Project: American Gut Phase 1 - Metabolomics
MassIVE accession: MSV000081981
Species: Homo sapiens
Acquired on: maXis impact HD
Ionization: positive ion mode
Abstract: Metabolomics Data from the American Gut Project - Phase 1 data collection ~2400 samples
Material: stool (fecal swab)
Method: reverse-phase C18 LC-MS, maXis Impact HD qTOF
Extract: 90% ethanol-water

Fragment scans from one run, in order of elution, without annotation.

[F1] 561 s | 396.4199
over 70%: 396.4160
up to 10%: 113.0901 130.1259 133.1017 186.2213 194.1178 195.1196 200.2020 217.1025 227.1985 256.2739 257.0968 269.2307 278.1356 284.2925 346.9891 379.3028 380.1689 394.2047 394.3468

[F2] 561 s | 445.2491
over 70%: 443.3297
30 to 70%: 445.2427
10 to 30%: 149.0203 399.2316
up to 10%: 95.0848 188.0725 203.1745 273.2178 285.1261 324.1882 360.0174 400.2418 400.2796 426.0466 442.3496

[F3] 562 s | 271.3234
over 70%: 138.9211 180.1153 252.1265 252.2031
30 to 70%: 236.2062

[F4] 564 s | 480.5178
over 70%: 480.5137
30 to 70%: 98.9846
10 to 30%: 144.1038 265.1684 319.1648
up to 10%: 124.9359 226.2177 256.2714 270.2993 280.9844 283.2679 310.2896 310.9674 319.1930 327.3494 391.2230 435.3575 436.3667 463.1325 465.3869 475.4615 476.5087

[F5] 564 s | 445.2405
over 70%: 445.2400
30 to 70%: 443.3331
10 to 30%: 204.1687 399.2293 443.2981
up to 10%: 157.0647 181.1601 235.1175 280.0774 295.2455 341.1964 357.1895 442.3346

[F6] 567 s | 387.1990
over 70%: 387.2008
10 to 30%: 116.1104 341.1899 385.2202 385.2856
up to 10%: 175.0918 207.0350 291.1561 326.3426 343.1840 370.3143 371.2325 372.2417 385.3290

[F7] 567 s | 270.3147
over 70%: 270.3171
10 to 30%: 85.0999 200.2432
up to 10%: 109.0976 148.1165 254.2472

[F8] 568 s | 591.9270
over 70%: 310.3083 327.3354 589.4119
30 to 70%: 154.1238 155.1099 157.1204 159.1652 160.1138 164.9874 171.1337 211.2057 225.0205 225.1473 255.2438 266.1107 283.2734 284.2607 309.3330 311.3351 337.2229 530.4415 576.2141 588.4008 588.5597 589.3579 589.4531 589.5587 590.4001

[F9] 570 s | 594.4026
over 70%: 310.3064 594.4040
10 to 30%: 95.0198 101.1002 176.8692 227.1951 239.0958 255.2091 264.1873 309.3253 311.3181 312.3409 323.2240 323.2928 327.3346 328.3433 338.3417 355.0688 523.3796 576.5540 586.3935 591.3669 591.9274 592.3936 592.8743
up to 10%: 81.0360 83.0866 312.3090

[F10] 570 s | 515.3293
over 70%: 98.9865 135.1027 147.1232 227.1892 469.3186 470.1903 512.5016
30 to 70%: 85.1045 129.0720 139.0733 173.0645 188.0954 229.2410 282.3101 344.9802 360.2800 361.0638 435.3209 451.7796 494.4935 497.3538 512.3745 513.3342 513.4956

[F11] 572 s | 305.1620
over 70%: 303.1388
30 to 70%: 108.0704 198.8672 303.0946

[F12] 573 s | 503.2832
over 70%: 503.2788
10 to 30%: 457.2833 501.3030
up to 10%: 84.0447 87.0453 109.1036 123.0090 143.1597 175.0627 184.9256 291.2133 293.1570 331.1829 367.2478 392.2185 399.2282 475.2779 484.0170 484.4223 500.3527 501.3718

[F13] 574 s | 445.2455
over 70%: 443.3307 445.2422
30 to 70%: 443.2927
up to 10%: 81.0705 167.0325 205.1036 205.1546 291.2092 341.1773 359.0115 399.2310 400.2117 430.4008 442.2832 442.4082 443.1633

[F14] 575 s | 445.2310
over 70%: 443.3335
10 to 30%: 399.2341 443.1827
up to 10%: 130.0714 149.0278 209.1178 232.1459 342.1816 425.2648 429.0891 442.4369 443.1141

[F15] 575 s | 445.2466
over 70%: 443.3287
30 to 70%: 399.2359
10 to 30%: 149.0259 205.1111 229.1078 248.2129 353.2327 400.2397 442.4172
up to 10%: 191.1936 198.1877 199.0400 345.1844 420.3742 429.0881

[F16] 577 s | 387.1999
over 70%: 387.1970
10 to 30%: 341.1922 385.2296
up to 10%: 128.1011 211.2036 312.3299 342.2014 351.1833 364.8988 384.1660 384.3181 385.3013

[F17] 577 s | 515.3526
over 70%: 515.3560
10 to 30%: 84.0461 98.9827 267.1765 513.3061
up to 10%: 85.1007 149.1019 188.9034 192.8999 223.1266 242.9879 284.2539 332.7352 473.2753 495.3555 505.3195 512.5017 513.3589 513.5124

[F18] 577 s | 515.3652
over 70%: 84.0456
30 to 70%: 90.0633 231.2088 469.3387 512.3947 512.4988
10 to 30%: 98.9836 101.0720 158.9481 171.1177 176.9605 179.1109 189.0996 349.1070 371.1807 372.7622 431.2123 441.2639 513.3685 513.4170

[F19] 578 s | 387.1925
over 70%: 385.2584
10 to 30%: 95.0831 164.1576 242.0615 251.1997 252.1581 283.2755 341.1848 357.2503 382.7449

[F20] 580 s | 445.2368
over 70%: 445.2400
30 to 70%: 443.3316
10 to 30%: 399.2352 443.2572
up to 10%: 151.1295 157.1061 206.7815 323.9122 342.1922 353.2361 357.1890 393.9812 400.2334 443.0257 443.3819

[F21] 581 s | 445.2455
over 70%: 445.2395
30 to 70%: 443.2951
10 to 30%: 341.1943
up to 10%: 81.0687 119.0922 137.0961 175.1338 186.0724 189.1122 197.0422 254.1384 270.2204 285.2438 295.1761 299.1454 359.0155 363.4320 388.6890 397.2859 399.2202 399.2520 400.2389 401.2070 403.4620 437.8652 443.3785

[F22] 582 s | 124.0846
over 70%: 124.0865
up to 10%: 86.9376

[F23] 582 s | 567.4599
over 70%: 565.4490 565.5645
30 to 70%: 282.2783 310.3129
10 to 30%: 283.2784 299.3058 309.3242 311.2971 327.3347
up to 10%: 89.0573 99.0817 158.1230 223.2256 237.1100 281.3030 301.3236 329.3407 352.7917 365.9644 429.2815 478.2579 480.3072 500.5894 525.1866 529.0451 547.5384 564.3715 565.3964

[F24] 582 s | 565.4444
over 70%: 565.4475
30 to 70%: 282.2789 310.3093
10 to 30%: 281.2968 326.2678 327.3365 562.3269
up to 10%: 95.0838 121.9540 137.1308 157.1187 175.1328 207.2131 227.2000 283.2535 283.2839 284.2961 300.3090 309.3260 311.3025 330.8494 475.2912 515.3376 517.3234 526.9789 562.3898 563.3452 563.3821

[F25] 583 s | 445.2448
over 70%: 443.3278 445.2401
10 to 30%: 399.2264
up to 10%: 107.9705 165.0880 181.0544 197.1303 292.8481 359.0211 407.0205 428.3470 437.1899

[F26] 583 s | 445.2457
over 70%: 443.3374
30 to 70%: 399.2320 443.2960
10 to 30%: 131.0466 186.2141 195.0929 265.0975 297.3402 341.1939 341.2166 353.2280 359.0211 361.0312 400.2324 401.9910

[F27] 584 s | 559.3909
over 70%: 255.2314 557.3830
30 to 70%: 124.0897 175.1321 236.7947 262.1635 299.1504 379.2751 469.3229 557.3369
10 to 30%: 124.0383 131.0736 227.2005 233.1684 284.1236 306.3069 319.1489 331.2465 395.3838 433.3970 514.5316 515.3093 537.0407 539.3328 541.2556 547.0107 556.4313 557.4331

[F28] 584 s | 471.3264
over 70%: 471.3307
10 to 30%: 85.1010 135.1220 436.3439
up to 10%: 95.0861 166.0537 171.1121 245.1521 283.1727 299.2571 301.0715 324.1653 357.2516 367.1286 409.1825 425.2965 469.7983

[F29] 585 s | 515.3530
over 70%: 515.3531
10 to 30%: 98.9828 267.1785
up to 10%: 84.0442 89.0603 101.0710 113.0347 123.1188 133.0862 231.2050 284.2656 290.8340 297.0807 371.3727 386.3722 427.2480 461.7628 473.3145 493.9168 512.3305 512.3786 512.5021 513.3324 513.3911

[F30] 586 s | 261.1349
over 70%: 261.1303
up to 10%: 261.5175
